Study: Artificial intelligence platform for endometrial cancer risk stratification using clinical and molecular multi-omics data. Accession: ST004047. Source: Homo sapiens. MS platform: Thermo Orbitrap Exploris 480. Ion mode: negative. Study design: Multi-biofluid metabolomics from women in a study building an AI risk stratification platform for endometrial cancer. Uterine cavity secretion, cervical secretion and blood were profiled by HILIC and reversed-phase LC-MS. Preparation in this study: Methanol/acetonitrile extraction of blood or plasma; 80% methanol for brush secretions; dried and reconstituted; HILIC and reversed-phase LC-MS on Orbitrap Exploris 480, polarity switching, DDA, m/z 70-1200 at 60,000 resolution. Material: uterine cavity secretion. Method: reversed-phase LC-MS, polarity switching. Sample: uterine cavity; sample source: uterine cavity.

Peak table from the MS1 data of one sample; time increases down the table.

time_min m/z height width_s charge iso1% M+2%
0.65 351.997 5.8e5 2 - - -
0.66 446.981 4.6e6 2 - - -
0.66 250.031 4.4e6 2 - - -
0.66 282.975 4.2e6 2 - - -
0.66 282.958 3.7e6 2 - - -
0.66 198.975 3.4e6 4 - - -
0.66 425.081 3.3e6 2 - - -
0.66 333.059 3.2e6 2 - - -
0.66 273.038 2.2e6 2 - - -
0.66 447.063 1.0e6 3 - - -
0.67 203.057 4.2e6 3 - - -
0.67 538.855 2.5e6 4 - - -
0.67 478.899 2.3e6 4 - - -
0.67 480.896 2.1e6 3 - - -
0.67 400.890 2.0e6 4 - - -
0.67 536.858 1.8e6 4 - - -
0.67 412.870 1.4e6 4 - - -
0.67 620.858 1.4e6 2 - - -
0.67 554.829 1.2e6 4 - - -
0.67 342.931 1.2e6 3 - - -
0.67 354.911 1.1e6 4 - - -
0.67 540.851 1.0e6 3 - - -
0.67 678.817 1.0e6 3 - - -
0.67 356.908 8.3e5 4 - - -
0.67 365.948 8.3e5 4 - - -
0.67 694.790 8.2e5 3 - - -
0.67 494.873 7.4e5 4 - - -
0.67 496.870 7.4e5 4 - - -
0.67 367.945 5.6e5 4 - - -
0.68 372.851 4.6e6 3 - - -
0.68 350.804 4.4e6 3 - - -
0.68 490.766 3.3e6 3 - - -
0.68 161.046 2.9e6 4 - - -
0.68 352.801 2.9e6 3 - - -
0.68 348.807 2.7e6 3 - - -
0.68 376.845 2.7e6 3 - - -
0.68 456.852 2.6e6 4 - - -
0.68 466.721 2.6e6 3 - - -
0.68 296.839 2.6e6 3 - - -
0.68 468.718 2.4e6 3 - - -
